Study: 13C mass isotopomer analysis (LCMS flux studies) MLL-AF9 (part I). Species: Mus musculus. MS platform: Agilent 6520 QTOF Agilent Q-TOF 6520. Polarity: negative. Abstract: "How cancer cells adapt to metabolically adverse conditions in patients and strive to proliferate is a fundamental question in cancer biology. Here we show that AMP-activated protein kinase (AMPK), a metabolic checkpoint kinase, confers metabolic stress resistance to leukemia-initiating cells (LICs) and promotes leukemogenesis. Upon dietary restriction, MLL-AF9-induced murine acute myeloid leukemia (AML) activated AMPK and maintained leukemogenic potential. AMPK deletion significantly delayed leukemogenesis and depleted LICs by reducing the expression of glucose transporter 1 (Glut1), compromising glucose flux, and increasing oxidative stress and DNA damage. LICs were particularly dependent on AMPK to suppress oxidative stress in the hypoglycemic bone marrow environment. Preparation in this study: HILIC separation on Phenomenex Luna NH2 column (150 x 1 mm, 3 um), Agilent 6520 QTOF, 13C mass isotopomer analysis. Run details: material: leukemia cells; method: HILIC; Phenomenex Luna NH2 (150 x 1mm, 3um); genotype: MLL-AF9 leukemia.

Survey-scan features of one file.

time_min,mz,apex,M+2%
3.51,216.029,1.6e3,-
3.52,838.541,2.9e3,-
3.52,531.275,1.8e3,-
3.52,199.134,1.6e3,-
3.52,261.058,1.4e3,-
3.54,732.517,2.6e3,-
3.54,717.489,1.3e3,-
3.54,220.041,1.2e3,-
3.56,353.048,5.7e3,-
3.56,703.539,2.1e3,-
3.56,369.241,1.7e3,-
3.56,245.044,1.6e3,-
3.56,229.203,1.2e3,-
3.57,213.185,5.6e3,-
3.57,759.528,5.2e3,20
3.57,847.619,3.0e3,-
3.57,215.031,2.6e3,-
3.57,193.054,2.5e3,-
3.59,391.284,1.6e3,-
3.61,727.544,3.7e3,-
3.61,825.575,3.0e3,-
3.61,391.289,2.0e3,-
3.61,800.522,1.2e3,-
3.61,690.503,1.2e3,-
3.62,758.532,2.9e3,-
3.62,812.538,2.0e3,-
3.62,689.494,1.4e3,-
3.64,716.503,1.7e3,-
3.64,724.512,1.4e3,-
3.64,388.825,1.3e3,-
3.66,657.575,3.2e3,-
3.66,345.093,1.8e3,-
3.66,843.624,1.2e3,-
3.69,481.256,5.0e3,-
3.71,714.486,5.1e3,-
3.71,763.528,4.4e3,-
3.71,299.257,3.4e3,-
3.71,688.491,3.0e3,-
3.71,829.285,1.8e3,-
3.71,888.564,1.3e3,-
3.72,798.527,3.5e3,-
3.72,838.559,3.4e3,-
3.72,742.507,2.9e3,-
3.74,390.823,1.3e3,-
3.76,257.175,2.4e3,-
3.77,693.470,5.5e3,28
3.79,864.539,3.3e3,-
3.79,782.534,1.5e3,-
3.79,777.541,1.3e3,-
3.81,281.243,2.1e3,-
3.82,244.161,1.2e3,-
3.86,776.542,3.4e3,-
3.87,185.153,3.9e3,-
3.87,630.386,1.5e3,-
3.89,309.179,2.4e3,-
3.89,780.527,2.1e3,-
3.89,467.170,2.0e3,-
3.89,223.169,1.7e3,-
3.92,767.505,5.3e3,-
3.92,329.151,3.7e3,-
3.92,271.225,3.0e3,-
3.92,815.526,2.6e3,-
3.92,309.174,2.4e3,-
3.94,168.065,2.8e3,-
3.94,901.542,2.3e3,-
3.94,295.225,1.8e3,-
3.94,465.346,1.2e3,-
3.96,814.535,5.0e3,-
3.96,220.147,1.9e3,-
3.97,865.541,1.9e3,-
3.97,793.304,1.8e3,-
3.97,331.148,1.6e3,-
3.97,706.631,1.3e3,-
3.97,136.016,1.3e3,-
3.99,221.153,3.0e3,-
3.99,151.041,1.5e3,-
3.99,875.528,1.2e3,-
4.01,267.160,4.7e3,-
4.01,275.054,2.1e3,-
4.01,395.096,1.3e3,-
4.02,365.118,1.7e3,-
4.02,839.545,1.4e3,-
4.02,753.546,1.2e3,-
4.04,236.103,2.0e3,-
4.06,877.544,1.8e3,-
4.06,187.131,1.6e3,-
4.06,227.162,1.4e3,-
4.06,323.071,1.3e3,-
4.07,271.227,3.6e3,-
4.07,851.530,1.7e3,-
4.09,742.512,1.4e3,-
4.11,138.019,1.7e3,-
4.11,313.175,1.2e3,-
4.14,289.058,2.5e3,-
4.14,253.144,2.3e3,-
4.14,855.505,2.1e3,-
4.14,674.510,1.8e3,-
4.14,403.329,1.5e3,-
4.14,401.052,1.3e3,-
4.14,388.818,1.3e3,-
4.16,815.546,2.6e3,-
4.16,800.550,2.4e3,-
4.16,325.183,1.4e3,-
4.16,902.546,1.2e3,-
4.17,463.351,3.2e3,-
4.17,487.398,2.2e3,-
4.19,657.566,1.7e3,-
4.19,311.166,1.6e3,-
4.21,825.556,1.5e3,-
4.22,368.360,2.2e3,-
4.22,267.166,1.6e3,-
4.24,235.179,3.9e3,-
4.24,692.652,1.9e3,-
4.24,223.027,1.5e3,-
4.26,799.547,5.1e3,-
4.26,321.074,2.3e3,-
4.26,880.555,1.5e3,-
4.26,825.546,1.3e3,-
4.27,602.233,1.4e3,-
4.29,793.307,2.0e3,-
4.29,660.200,1.8e3,-
4.29,227.197,1.5e3,-
4.29,581.073,1.4e3,-
4.29,360.121,1.3e3,-
4.31,467.158,3.2e3,-
4.31,173.117,2.3e3,-
4.31,539.140,1.6e3,-
4.31,553.192,1.4e3,-
4.32,687.572,1.4e3,-
4.34,679.545,1.5e3,-
4.34,769.549,1.4e3,-
4.36,359.116,4.2e3,-
4.36,879.559,2.9e3,-
4.36,211.081,2.0e3,-
4.36,719.216,2.0e3,-
4.36,166.030,1.6e3,-
4.36,818.617,1.4e3,-
4.36,760.514,1.3e3,-
4.37,779.478,2.3e3,-
4.37,546.447,1.7e3,-
4.37,543.103,1.4e3,-
4.37,171.013,1.3e3,-
4.39,805.487,3.5e3,-
4.39,661.538,2.5e3,-
4.39,221.081,1.7e3,-
4.39,657.569,1.6e3,-
4.39,631.504,1.2e3,-
4.41,479.173,5.0e3,25
4.41,903.559,2.0e3,-
4.41,369.230,1.6e3,-
4.42,792.519,5.4e3,-
4.42,601.232,3.2e3,-
4.42,762.547,1.9e3,-
4.42,655.511,1.7e3,-
4.42,846.647,1.7e3,-
4.42,351.218,1.6e3,-
4.42,794.308,1.4e3,-
4.42,720.217,1.3e3,-
4.42,642.589,1.3e3,-
4.42,207.011,1.2e3,-
4.44,399.051,2.5e3,-
4.44,291.101,1.7e3,-
4.44,806.496,1.6e3,-
4.46,213.148,1.4e3,-
4.46,176.044,1.2e3,-
4.47,311.159,1.5e3,-
4.47,261.057,1.3e3,-
4.49,286.100,2.3e3,-
4.49,527.143,1.7e3,-
4.49,832.511,1.4e3,-
4.49,347.091,1.4e3,-
4.49,391.049,1.3e3,-
4.51,74.007,3.9e3,-
4.51,659.198,3.4e3,-
4.51,243.193,2.2e3,-
4.51,171.058,2.2e3,-
4.51,159.101,1.9e3,-
4.51,794.541,1.9e3,-
4.51,360.118,1.5e3,-
4.51,388.822,1.5e3,-
4.52,667.187,1.8e3,-
4.54,370.070,1.8e3,-
4.56,467.153,3.1e3,-
4.56,853.275,1.3e3,-
4.59,881.521,5.0e3,-
4.61,211.092,3.3e3,-
4.61,117.034,1.7e3,-
4.61,657.558,1.4e3,-
4.61,434.171,1.2e3,-
4.64,345.098,3.4e3,-
4.64,408.156,1.5e3,-
4.64,515.279,1.3e3,-
4.66,201.113,1.5e3,-
4.67,740.521,5.3e3,-
4.67,660.549,2.6e3,-
4.67,907.537,1.9e3,-
4.67,655.506,1.7e3,-
4.67,275.051,1.6e3,-
4.69,544.448,3.5e3,-
4.69,882.524,2.7e3,-
4.69,831.502,2.2e3,-
4.69,171.099,1.5e3,-
4.71,527.315,1.7e3,-
4.71,171.060,1.6e3,-
4.71,284.266,1.3e3,-
4.71,258.920,1.3e3,-
4.72,147.044,3.8e3,-
4.72,493.339,1.5e3,-
4.72,275.055,1.3e3,-
4.74,818.543,3.1e3,-
4.74,825.564,1.7e3,-
4.74,129.054,1.2e3,-
4.76,501.414,2.8e3,-
4.76,311.161,1.4e3,-
4.76,655.515,1.2e3,-
4.77,787.535,1.4e3,-
4.77,239.078,1.3e3,-
4.79,329.189,1.9e3,-
4.79,623.306,1.2e3,-
4.81,396.088,1.8e3,-
4.81,786.512,1.6e3,-
4.81,329.092,1.3e3,-
4.84,621.292,2.0e3,-
4.87,145.086,3.2e3,-
4.87,819.528,1.7e3,-
4.89,61.988,3.1e3,-
4.89,546.128,2.2e3,-
4.91,129.091,2.6e3,-
4.91,307.112,1.4e3,-
4.91,261.058,1.3e3,-
4.92,764.524,3.2e3,-
4.92,755.539,1.9e3,-
4.94,760.543,1.5e3,-
4.94,915.478,1.3e3,-
4.96,619.288,5.1e3,-
4.97,838.540,1.2e3,-
4.99,445.126,1.5e3,-
4.99,467.164,1.3e3,-
4.99,831.509,1.2e3,-
5.01,468.152,3.2e3,-
5.01,709.607,1.2e3,-
5.02,752.534,5.3e3,-
5.02,585.335,2.4e3,-
5.02,620.291,2.1e3,-
5.04,662.226,2.3e3,-
5.06,780.532,1.4e3,-
5.06,469.152,1.4e3,-
5.07,867.544,4.1e3,-
5.07,753.539,3.4e3,-
5.07,595.287,2.7e3,-
5.07,819.536,1.8e3,-
5.07,321.079,1.6e3,-
5.07,756.548,1.4e3,-
5.09,724.508,2.6e3,-
5.09,782.500,2.0e3,-
5.09,573.476,1.5e3,-
5.09,329.188,1.2e3,-
5.09,597.479,1.2e3,-
5.11,865.576,1.3e3,-
5.12,289.057,2.1e3,-
5.12,141.015,1.6e3,-
5.12,255.112,1.3e3,-
5.14,797.526,5.1e3,-
5.14,868.546,2.5e3,-
5.14,837.534,2.1e3,-
5.14,811.509,2.0e3,-
5.14,571.468,1.8e3,-
5.14,765.535,1.8e3,-
5.17,781.492,3.8e3,-
5.17,841.543,3.7e3,-
5.17,661.542,1.6e3,-
5.19,810.515,2.9e3,-
5.19,569.268,1.9e3,-
5.19,779.529,1.8e3,-
5.19,757.549,1.3e3,-
5.21,583.324,1.9e3,-
5.21,258.918,1.5e3,-
5.21,783.499,1.3e3,-
5.22,182.011,3.7e3,-
5.22,755.545,2.2e3,-
5.22,321.084,1.8e3,-
5.22,214.065,1.4e3,-
5.22,675.496,1.3e3,-
5.22,170.078,1.3e3,-
5.22,326.034,1.2e3,-
5.24,264.057,3.6e3,-
5.24,891.479,1.2e3,-
5.26,570.466,3.4e3,-
5.26,479.368,3.2e3,-
5.26,572.292,2.8e3,-
5.26,130.080,1.4e3,-
5.27,864.576,2.1e3,-
5.27,98.006,1.8e3,-
5.27,848.641,1.6e3,-
5.29,778.533,2.9e3,-
5.29,673.481,2.5e3,-
5.29,798.520,2.3e3,-
5.29,572.468,1.9e3,-
5.29,758.558,1.3e3,-
5.31,169.006,4.6e3,-
5.31,619.437,1.6e3,-
5.32,847.645,2.0e3,-
5.32,569.273,1.8e3,-
5.32,620.296,1.6e3,-
5.32,261.056,1.4e3,-
5.34,115.074,4.5e3,-
5.34,557.305,1.4e3,-
5.37,289.058,1.9e3,-
5.37,701.516,1.8e3,-
5.37,596.287,1.3e3,-
5.39,660.560,2.2e3,-
5.39,866.559,2.1e3,-
5.39,266.054,1.4e3,-
5.39,820.613,1.4e3,-
5.41,718.441,2.1e3,-
5.41,649.298,2.0e3,-
5.42,689.563,2.6e3,-
5.42,345.086,2.1e3,-
5.42,399.054,2.0e3,-
5.42,239.075,1.9e3,-
5.42,799.530,1.6e3,-
5.44,846.641,3.2e3,-
5.46,690.549,1.4e3,-
5.47,657.574,2.7e3,-
5.47,796.534,1.4e3,-
5.47,820.597,1.4e3,-
5.49,557.309,1.3e3,-
5.49,674.490,1.3e3,-
5.51,548.465,2.8e3,-
5.51,547.467,2.3e3,-
5.51,804.550,1.3e3,-
5.51,719.486,1.2e3,-
5.52,870.558,5.3e3,-
5.52,697.173,1.3e3,-
5.54,712.492,3.1e3,-
5.56,686.477,2.5e3,-
5.56,847.633,1.9e3,-
5.56,581.075,1.2e3,-
5.57,546.464,5.1e3,-
5.57,801.562,3.9e3,-
5.57,871.549,3.2e3,-
5.57,771.534,1.8e3,-
5.57,326.035,1.4e3,-
5.59,844.552,4.6e3,-
5.59,596.471,1.6e3,-
5.59,550.475,1.4e3,-
5.59,887.560,1.2e3,-
5.61,369.238,2.4e3,-
5.61,116.064,1.5e3,-
5.62,824.574,1.6e3,-
5.62,549.471,1.6e3,-
5.62,831.285,1.2e3,-
5.64,115.073,4.7e3,-
5.64,802.561,3.5e3,-
5.64,702.540,1.8e3,-
5.66,658.577,3.8e3,-
5.66,289.058,2.0e3,-
5.66,691.520,1.3e3,-
5.67,227.200,1.4e3,-
5.69,675.495,1.2e3,-
5.72,242.175,2.0e3,-
5.72,193.062,1.8e3,-
5.72,261.056,1.3e3,-
5.74,669.611,2.2e3,-
5.74,116.060,1.6e3,-
5.74,671.615,1.4e3,-
5.74,872.552,1.4e3,-
5.74,825.478,1.3e3,-
5.76,765.554,3.8e3,-
5.76,826.476,2.1e3,-
5.76,560.464,1.4e3,-
5.77,661.542,2.1e3,-
5.77,703.532,1.2e3,-
5.81,772.545,1.2e3,-
5.82,515.150,2.6e3,-
5.82,752.559,2.0e3,-
5.82,690.525,2.0e3,-
5.82,824.561,1.9e3,-
5.82,867.572,1.3e3,-
5.82,326.033,1.2e3,-
5.84,702.544,2.2e3,-
5.84,778.547,1.7e3,-
5.84,800.546,1.5e3,-
5.89,718.435,2.7e3,-
5.89,713.497,1.8e3,-
5.89,825.486,1.8e3,-
5.89,847.648,1.7e3,-
5.89,74.025,1.7e3,-
5.89,256.236,1.2e3,-
5.89,516.152,1.2e3,-
5.89,261.057,1.2e3,-
5.91,369.236,2.2e3,-
5.91,517.147,1.6e3,-
5.91,559.468,1.4e3,-
5.92,771.526,2.2e3,-
5.92,675.501,1.2e3,-
5.94,746.565,3.4e3,-
5.94,845.564,3.1e3,-
5.94,666.601,1.4e3,-
5.94,227.198,1.3e3,-
